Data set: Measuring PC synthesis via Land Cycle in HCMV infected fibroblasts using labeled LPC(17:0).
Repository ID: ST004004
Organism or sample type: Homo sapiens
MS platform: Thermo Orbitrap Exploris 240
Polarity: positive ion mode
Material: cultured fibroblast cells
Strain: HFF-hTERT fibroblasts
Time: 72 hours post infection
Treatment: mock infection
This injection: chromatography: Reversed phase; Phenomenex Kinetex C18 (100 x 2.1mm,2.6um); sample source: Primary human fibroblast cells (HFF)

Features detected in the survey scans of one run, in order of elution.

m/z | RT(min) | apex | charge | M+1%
904.3510 | 1.47 | 8.8e4 | - | -
747.7545 | 1.47 | 8.4e4 | - | -
602.5754 | 1.47 | 8.3e4 | - | -
1370.0176 | 1.47 | 8.1e4 | - | -
1269.3832 | 1.47 | 7.7e4 | - | -
544.6166 | 1.47 | 7.7e4 | - | -
778.9663 | 1.47 | 7.6e4 | - | -
792.4714 | 1.47 | 7.5e4 | - | -
1034.3404 | 1.47 | 7.4e4 | - | -
1485.9344 | 1.47 | 7.0e4 | - | -
895.4007 | 1.47 | 7.0e4 | - | -
947.4058 | 1.47 | 6.5e4 | - | -
1284.3220 | 1.47 | 6.5e4 | - | -
1057.8872 | 1.47 | 5.6e4 | - | -
440.7252 | 1.47 | 5.3e4 | - | -
777.9677 | 1.47 | 5.2e4 | - | -
664.5285 | 1.48 | 2.3e5 | 1 | 43
1286.2450 | 1.48 | 1.9e5 | - | -
844.3946 | 1.48 | 1.8e5 | - | -
662.5314 | 1.48 | 1.6e5 | - | -
1020.2679 | 1.48 | 1.2e5 | - | -
1074.2332 | 1.48 | 1.2e5 | - | -
752.4646 | 1.48 | 1.0e5 | - | -
761.6596 | 1.48 | 9.5e4 | - | -
494.6463 | 1.48 | 8.4e4 | - | -
1294.2344 | 1.48 | 7.8e4 | - | -
721.4885 | 1.48 | 7.1e4 | - | -
809.4246 | 1.48 | 6.7e4 | - | -
771.4962 | 1.48 | 6.7e4 | - | -
952.8431 | 1.48 | 6.5e4 | 1 | 96
1078.2275 | 1.48 | 6.2e4 | - | -
955.8380 | 1.48 | 5.8e4 | - | -
1022.2652 | 1.48 | 5.6e4 | - | -
958.3152 | 1.49 | 3.2e5 | - | -
1300.1510 | 1.49 | 2.5e5 | - | -
900.3566 | 1.49 | 2.5e5 | - | -
1016.2741 | 1.49 | 2.3e5 | - | -
1298.1533 | 1.49 | 2.3e5 | - | -
1014.2770 | 1.49 | 2.0e5 | - | -
1296.1552 | 1.49 | 2.0e5 | - | -
1291.2005 | 1.49 | 1.8e5 | - | -
1290.2404 | 1.49 | 1.7e5 | - | -
1307.1051 | 1.49 | 1.7e5 | - | -
610.5637 | 1.49 | 1.5e5 | - | -
1294.1592 | 1.49 | 1.4e5 | - | -
1287.2816 | 1.49 | 1.2e5 | - | -
1275.3737 | 1.49 | 1.2e5 | - | -
750.7131 | 1.49 | 1.1e5 | - | -
355.0630 | 1.49 | 1.1e5 | - | -
1279.2940 | 1.49 | 1.1e5 | - | -
951.3630 | 1.49 | 9.8e4 | 1 | 70
955.3575 | 1.49 | 8.7e4 | - | -
1064.3226 | 1.49 | 8.2e4 | 1 | 60
1277.3709 | 1.49 | 7.4e4 | - | -
670.5192 | 1.49 | 7.2e4 | - | -
1060.3647 | 1.49 | 6.9e4 | 1 | 65
1421.9802 | 1.49 | 6.4e4 | - | -
1062.8433 | 1.49 | 5.7e4 | 1 | 106
950.4020 | 1.49 | 5.3e4 | - | -
1659.8095 | 1.49 | 5.2e4 | - | -
957.3166 | 1.49 | 5.2e4 | - | -
779.4840 | 1.50 | 4.8e5 | - | -
770.5348 | 1.50 | 3.9e5 | - | -
898.3597 | 1.50 | 2.6e5 | - | -
1305.1061 | 1.50 | 2.4e5 | - | -
1304.0699 | 1.50 | 2.4e5 | - | -
372.7380 | 1.50 | 2.1e5 | - | -
1288.2429 | 1.50 | 1.9e5 | - | -
755.6686 | 1.50 | 1.6e5 | - | -
1292.2374 | 1.50 | 1.6e5 | - | -
1285.2855 | 1.50 | 1.5e5 | - | -
1281.2905 | 1.50 | 1.4e5 | - | -
1278.3318 | 1.50 | 1.4e5 | - | -
1273.3770 | 1.50 | 1.3e5 | - | -
752.7101 | 1.50 | 1.3e5 | - | -
1076.2308 | 1.50 | 1.2e5 | - | -
1368.0204 | 1.50 | 1.1e5 | - | -
810.4234 | 1.50 | 9.2e4 | - | -
753.4632 | 1.50 | 8.5e4 | - | -
1287.2073 | 1.50 | 7.6e4 | - | -
1274.3378 | 1.50 | 6.6e4 | - | -
1130.1948 | 1.50 | 6.6e4 | - | -
520.3327 | 1.50 | 6.6e4 | - | -
748.7161 | 1.50 | 5.5e4 | - | -
773.0128 | 1.50 | 5.3e4 | - | -
1311.0977 | 1.50 | 5.2e4 | - | -
1035.3413 | 1.50 | 5.1e4 | - | -
1295.1960 | 1.51 | 2.1e5 | - | -
1284.2487 | 1.51 | 1.2e5 | - | -
1302.0745 | 1.51 | 1.1e5 | - | -
370.2587 | 1.51 | 1.0e5 | - | -
1134.1885 | 1.51 | 8.8e4 | - | -
1058.3674 | 1.51 | 7.7e4 | - | -
944.9275 | 1.51 | 7.3e4 | - | -
1425.9800 | 1.51 | 7.2e4 | - | -
846.3919 | 1.51 | 7.1e4 | - | -
1282.2520 | 1.51 | 6.7e4 | - | -
949.8842 | 1.51 | 6.7e4 | - | -
1306.1382 | 1.51 | 6.6e4 | - | -
1427.9751 | 1.51 | 6.5e4 | - | -
1010.2832 | 1.51 | 6.0e4 | - | -
949.3653 | 1.51 | 5.4e4 | - | -
1067.7985 | 1.51 | 5.4e4 | - | -
1263.4663 | 1.51 | 5.2e4 | - | -
1310.0613 | 1.52 | 3.9e5 | - | -
786.4364 | 1.52 | 3.4e5 | - | -
1283.2874 | 1.52 | 1.7e5 | - | -
1297.1946 | 1.52 | 1.7e5 | - | -
783.4781 | 1.52 | 1.2e5 | - | -
720.4895 | 1.52 | 8.4e4 | - | -
612.5607 | 1.52 | 7.2e4 | - | -
950.8825 | 1.52 | 7.0e4 | - | -
1268.4217 | 1.52 | 5.3e4 | - | -
1280.3293 | 1.53 | 1.2e5 | - | -
948.4044 | 1.53 | 9.2e4 | - | -
1271.3801 | 1.53 | 8.7e4 | - | -
486.6580 | 1.53 | 8.5e4 | - | -
1309.1012 | 1.53 | 8.3e4 | - | -
745.7577 | 1.53 | 8.2e4 | - | -
951.8808 | 1.53 | 7.9e4 | - | -
941.4526 | 1.53 | 6.5e4 | - | -
1289.2789 | 1.53 | 5.8e4 | - | -
1362.0296 | 1.53 | 5.6e4 | - | -
1210.2144 | 1.53 | 5.5e4 | - | -
1248.1073 | 1.53 | 5.2e4 | - | -
757.6656 | 1.54 | 1.8e5 | - | -
1366.0224 | 1.54 | 1.1e5 | - | -
1072.2357 | 1.54 | 7.5e4 | - | -
1423.9810 | 1.54 | 6.7e4 | - | -
1270.4181 | 1.54 | 6.4e4 | - | -
564.3594 | 1.54 | 5.9e4 | - | -
1479.9440 | 1.54 | 5.6e4 | - | -
604.5725 | 1.55 | 2.1e5 | - | -
1304.1434 | 1.55 | 7.5e4 | - | -
906.3482 | 1.55 | 6.2e4 | - | -
954.8390 | 1.55 | 6.1e4 | - | -
342.2639 | 1.56 | 9.0e4 | - | -
785.4376 | 1.56 | 7.6e4 | - | -
327.2012 | 1.56 | 6.4e4 | - | -
388.2541 | 1.56 | 6.3e4 | - | -
1279.3661 | 1.57 | 5.6e4 | - | -
372.2746 | 1.58 | 1.1e5 | - | -
773.5675 | 1.58 | 9.3e4 | - | -
396.2552 | 1.58 | 6.6e4 | - | -
893.4045 | 1.58 | 6.5e4 | - | -
1292.1644 | 1.58 | 6.4e4 | - | -
751.4660 | 1.58 | 6.3e4 | - | -
964.3067 | 1.58 | 6.1e4 | - | -
768.6121 | 1.58 | 5.8e4 | - | -
353.2048 | 1.58 | 5.1e4 | - | -
341.2435 | 1.59 | 6.1e5 | 1 | 19
327.2278 | 1.59 | 5.7e5 | - | -
370.2952 | 1.59 | 4.5e5 | - | -
313.2122 | 1.59 | 2.8e5 | 1 | 22
367.2204 | 1.59 | 1.5e5 | - | -
257.0996 | 1.59 | 1.3e5 | - | -
353.2224 | 1.59 | 1.2e5 | - | -
243.1064 | 1.59 | 1.1e5 | - | -
257.0315 | 1.59 | 1.1e5 | - | -
218.0764 | 1.59 | 1.0e5 | - | -
275.0502 | 1.59 | 1.0e5 | - | -
357.2384 | 1.59 | 8.9e4 | - | -
344.2278 | 1.59 | 8.5e4 | - | -
357.2830 | 1.60 | 3.9e5 | - | -
381.2361 | 1.60 | 2.7e5 | 1 | 23
355.2591 | 1.60 | 1.7e5 | - | -
367.1321 | 1.60 | 1.7e5 | - | -
232.0920 | 1.60 | 1.4e5 | - | -
299.1965 | 1.60 | 8.8e4 | - | -
266.1363 | 1.60 | 8.0e4 | - | -
271.0471 | 1.60 | 6.9e4 | - | -
323.2329 | 1.60 | 6.6e4 | - | -
436.6878 | 1.60 | 6.5e4 | - | -
790.4304 | 1.60 | 6.4e4 | - | -
442.2010 | 1.60 | 6.0e4 | - | -
382.9042 | 1.60 | 5.9e4 | - | -
251.0890 | 1.60 | 5.7e4 | - | -
442.9615 | 1.60 | 5.5e4 | - | -
335.1060 | 1.61 | 2.6e5 | - | -
451.0187 | 1.61 | 7.0e4 | - | -
273.1673 | 1.61 | 6.2e4 | - | -
869.3810 | 1.61 | 5.7e4 | - | -
291.0018 | 1.62 | 4.9e5 | - | -
357.0880 | 1.62 | 1.1e5 | - | -
283.1751 | 1.62 | 8.0e4 | - | -
1299.1894 | 1.62 | 7.9e4 | - | -
345.0100 | 1.62 | 7.7e4 | - | -
216.9227 | 1.62 | 6.9e4 | - | -
240.1206 | 1.62 | 6.1e4 | - | -
1481.9415 | 1.62 | 6.0e4 | - | -
371.2986 | 1.63 | 1.2e5 | - | -
207.1016 | 1.63 | 7.5e4 | - | -
478.3160 | 1.63 | 6.4e4 | - | -
906.2593 | 1.63 | 6.3e4 | - | -
529.3847 | 1.63 | 6.3e4 | - | -
259.0663 | 1.63 | 6.0e4 | - | -
474.0946 | 1.63 | 5.6e4 | - | -
253.0682 | 1.64 | 3.7e5 | - | -
304.9267 | 1.64 | 1.3e5 | - | -
241.2037 | 1.64 | 8.5e4 | - | -
292.0013 | 1.64 | 8.2e4 | - | -
1136.1854 | 1.64 | 8.0e4 | - | -
292.9988 | 1.64 | 7.2e4 | - | -
1297.1206 | 1.65 | 6.6e4 | - | -
331.2091 | 1.65 | 5.9e4 | - | -
790.4745 | 1.65 | 5.9e4 | - | -
460.0790 | 1.65 | 5.4e4 | - | -
322.9373 | 1.67 | 1.5e5 | - | -
241.1045 | 1.67 | 1.5e5 | - | -
359.0258 | 1.67 | 1.3e5 | - | -
306.0170 | 1.67 | 1.0e5 | - | -
396.9197 | 1.67 | 9.7e4 | - | -
212.1645 | 1.67 | 8.2e4 | - | -
209.0783 | 1.67 | 6.0e4 | - | -
358.2857 | 1.67 | 5.4e4 | - | -
224.1257 | 1.68 | 4.4e5 | - | -
276.9861 | 1.68 | 3.6e5 | - | -
386.2902 | 1.68 | 3.0e5 | - | -
395.2517 | 1.68 | 2.9e5 | - | -
267.0327 | 1.68 | 2.4e5 | - | -
281.0997 | 1.68 | 1.1e5 | - | -
225.1096 | 1.68 | 1.1e5 | - | -
239.1446 | 1.68 | 1.1e5 | - | -
229.1410 | 1.68 | 1.0e5 | - | -
328.2313 | 1.68 | 1.0e5 | - | -
423.2829 | 1.68 | 9.1e4 | - | -
226.1050 | 1.68 | 8.8e4 | - | -
271.1126 | 1.68 | 8.2e4 | - | -
211.0940 | 1.68 | 8.2e4 | - | -
333.9576 | 1.68 | 7.1e4 | - | -
566.0875 | 1.68 | 5.1e4 | - | -
281.0482 | 1.69 | 2.7e5 | - | -
252.1569 | 1.69 | 2.5e5 | - | -
309.1264 | 1.69 | 2.3e5 | 1 | 26
346.9737 | 1.69 | 2.2e5 | - | -
336.9530 | 1.69 | 1.9e5 | - | -
253.0170 | 1.69 | 1.3e5 | - | -
369.2748 | 1.69 | 1.1e5 | - | -
243.0159 | 1.69 | 1.1e5 | - | -
432.0982 | 1.69 | 7.5e4 | - | -
382.9948 | 1.69 | 7.1e4 | - | -
224.0894 | 1.69 | 6.7e4 | - | -
397.0105 | 1.69 | 6.3e4 | - | -
465.0342 | 1.69 | 6.0e4 | - | -
307.0144 | 1.70 | 9.0e4 | - | -
409.2674 | 1.70 | 8.9e4 | - | -
225.0734 | 1.70 | 6.9e4 | - | -
479.0499 | 1.70 | 6.8e4 | - | -
254.0717 | 1.70 | 5.7e4 | - | -
483.2716 | 1.70 | 5.4e4 | - | -
350.9686 | 1.71 | 2.1e5 | - | -
201.0245 | 1.71 | 1.9e5 | - | -
246.0501 | 1.71 | 9.0e4 | - | -
493.0655 | 1.71 | 8.4e4 | - | -
253.1047 | 1.71 | 8.2e4 | - | -
413.2661 | 1.71 | 6.2e4 | - | -
428.9459 | 1.71 | 5.1e4 | - | -
332.9580 | 1.72 | 2.9e5 | - | -
431.0948 | 1.72 | 2.4e5 | - | -
318.9424 | 1.72 | 2.1e5 | 1 | 29
596.2002 | 1.72 | 1.6e5 | 1 | 37
218.0189 | 1.72 | 1.2e5 | - | -
229.0002 | 1.72 | 8.0e4 | - | -
237.1097 | 1.72 | 5.4e4 | - | -
364.9843 | 1.73 | 1.7e5 | 1 | 23
387.0571 | 1.73 | 1.5e5 | - | -
215.0402 | 1.73 | 1.3e5 | - | -
410.9354 | 1.73 | 1.1e5 | - | -
295.1153 | 1.73 | 7.4e4 | - | -
255.0839 | 1.73 | 6.9e4 | - | -
223.0940 | 1.73 | 6.3e4 | - | -
397.3062 | 1.73 | 6.3e4 | - | -
456.9772 | 1.73 | 6.2e4 | - | -
484.2699 | 1.73 | 6.1e4 | - | -
379.0000 | 1.74 | 1.1e5 | - | -
309.0797 | 1.74 | 1.1e5 | - | -
424.9511 | 1.74 | 1.1e5 | - | -
321.0300 | 1.74 | 7.1e4 | - | -
247.0476 | 1.74 | 6.1e4 | - | -
470.9024 | 1.74 | 5.7e4 | - | -
411.0262 | 1.75 | 1.0e5 | - | -
342.2275 | 1.75 | 7.3e4 | - | -
227.1253 | 1.75 | 7.0e4 | - | -
263.9701 | 1.75 | 5.9e4 | - | -
319.0331 | 1.76 | 5.6e5 | - | -
213.0245 | 1.76 | 5.4e5 | - | -
238.1413 | 1.76 | 4.9e5 | - | -
333.0488 | 1.76 | 4.8e5 | - | -
266.1726 | 1.76 | 4.0e5 | 1 | 19
226.1802 | 1.76 | 3.5e5 | - | -
262.9705 | 1.76 | 2.7e5 | - | -
232.0345 | 1.76 | 1.8e5 | 1 | 28
239.0889 | 1.76 | 1.5e5 | - | -
373.0414 | 1.76 | 1.3e5 | - | -
219.0163 | 1.76 | 1.1e5 | - | -
283.1152 | 1.76 | 1.1e5 | - | -
488.1102 | 1.76 | 7.4e4 | - | -
277.9856 | 1.76 | 6.9e4 | - | -
241.0683 | 1.76 | 6.3e4 | - | -
281.1360 | 1.76 | 6.1e4 | - | -
308.9217 | 1.76 | 6.1e4 | - | -
205.1224 | 1.76 | 5.7e4 | - | -
297.0321 | 1.76 | 5.6e4 | - | -
358.2224 | 1.77 | 5.5e4 | - | -
282.1312 | 1.77 | 5.4e4 | - | -
295.0639 | 1.78 | 2.3e5 | - | -
227.0401 | 1.78 | 1.7e5 | - | -
438.9666 | 1.78 | 9.7e4 | - | -
470.9928 | 1.78 | 7.2e4 | - | -
353.1165 | 1.79 | 1.9e5 | - | -
240.1958 | 1.79 | 8.8e4 | - | -
401.0727 | 1.79 | 7.4e4 | - | -
314.7793 | 1.79 | 5.4e4 | - | -
439.0575 | 1.80 | 8.2e4 | - | -
485.0085 | 1.80 | 7.6e4 | - | -
334.0486 | 1.80 | 7.1e4 | - | -
335.0457 | 1.80 | 6.3e4 | - | -
232.9599 | 1.80 | 6.3e4 | - | -
227.1835 | 1.80 | 6.1e4 | - | -
514.2624 | 1.80 | 5.7e4 | - | -
245.0784 | 1.81 | 1.4e5 | - | -
253.1411 | 1.81 | 7.6e4 | - | -
425.0418 | 1.81 | 7.5e4 | - | -
214.0241 | 1.81 | 6.2e4 | - | -
224.0894 | 1.81 | 5.5e4 | - | -
747.7551 | 1.81 | 5.2e4 | - | -
347.0645 | 1.82 | 3.6e5 | 1 | 15
243.1203 | 1.82 | 7.9e4 | - | -
382.2204 | 1.82 | 7.1e4 | - | -
255.1205 | 1.82 | 6.0e4 | - | -
351.9682 | 1.82 | 5.5e4 | - | -
594.1189 | 1.82 | 5.4e4 | - | -
383.2905 | 1.84 | 6.5e4 | - | -
203.0038 | 1.85 | 3.1e5 | - | -
305.1595 | 1.85 | 1.7e5 | - | -
320.0326 | 1.85 | 1.0e5 | - | -
440.2121 | 1.85 | 7.8e4 | - | -
441.2250 | 1.86 | 1.2e5 | - | -
261.1098 | 1.86 | 1.0e5 | - | -
502.1259 | 1.86 | 7.3e4 | - | -
338.1939 | 1.86 | 6.9e4 | - | -
239.1254 | 1.86 | 6.9e4 | - | -
442.9615 | 1.86 | 6.5e4 | - | -
483.2717 | 1.86 | 5.8e4 | - | -
248.9549 | 1.88 | 1.6e5 | - | -
271.0788 | 1.88 | 1.5e5 | - | -
243.0759 | 1.88 | 9.7e4 | - | -
415.0883 | 1.88 | 8.7e4 | - | -
347.9733 | 1.88 | 7.0e4 | - | -
297.1308 | 1.89 | 1.3e5 | - | -
350.2304 | 1.89 | 7.3e4 | - | -
354.9909 | 1.89 | 5.8e4 | - | -
310.2364 | 1.90 | 1.4e5 | - | -
393.0157 | 1.90 | 1.2e5 | - | -
436.2692 | 1.90 | 1.0e5 | - | -
482.3092 | 1.90 | 9.0e4 | - | -
406.2800 | 1.90 | 8.9e4 | - | -
267.1571 | 1.90 | 6.9e4 | - | -
613.2831 | 1.90 | 6.9e4 | - | -
368.2412 | 1.90 | 5.6e4 | - | -
680.8620 | 1.90 | 5.5e4 | - | -
274.2740 | 1.91 | 5.4e5 | 1 | 17
328.1448 | 1.91 | 5.0e5 | 1 | 13
354.2616 | 1.91 | 3.0e5 | 1 | 15
366.2252 | 1.91 | 3.0e5 | 1 | 18
332.2795 | 1.91 | 9.3e4 | - | -
496.3246 | 1.91 | 9.2e4 | - | -
343.1154 | 1.91 | 7.5e4 | - | -
442.3165 | 1.91 | 6.2e4 | - | -
352.2098 | 1.91 | 5.2e4 | - | -
221.1173 | 1.92 | 4.8e5 | 1 | 10
299.1617 | 1.92 | 4.0e5 | 1 | 19
352.2459 | 1.92 | 1.2e5 | - | -
254.2115 | 1.92 | 1.1e5 | - | -
247.1071 | 1.92 | 1.1e5 | - | -
259.1693 | 1.92 | 9.8e4 | - | -
489.2252 | 1.92 | 9.8e4 | - | -
308.2214 | 1.92 | 9.2e4 | - | -
203.1067 | 1.92 | 9.1e4 | - | -
501.3901 | 1.92 | 9.1e4 | - | -
311.1852 | 1.92 | 8.9e4 | - | -
523.3718 | 1.92 | 8.1e4 | - | -
279.2318 | 1.92 | 6.8e4 | - | -
332.1163 | 1.92 | 6.8e4 | - | -
292.2272 | 1.92 | 6.7e4 | - | -
499.0242 | 1.92 | 5.8e4 | - | -
207.1744 | 1.92 | 5.3e4 | - | -
344.2431 | 1.93 | 1.7e5 | - | -
500.3795 | 1.93 | 1.5e5 | - | -
349.1234 | 1.93 | 1.4e5 | 1 | 28
339.1544 | 1.93 | 1.3e5 | - | -
484.2696 | 1.93 | 1.1e5 | - | -
425.1841 | 1.93 | 9.8e4 | - | -
484.3268 | 1.93 | 9.2e4 | - | -
259.1540 | 1.93 | 8.8e4 | - | -
819.3630 | 1.93 | 8.0e4 | - | -
506.3088 | 1.93 | 7.2e4 | - | -
389.0717 | 1.93 | 6.8e4 | - | -
387.2937 | 1.93 | 6.8e4 | - | -
438.2833 | 1.93 | 6.6e4 | - | -
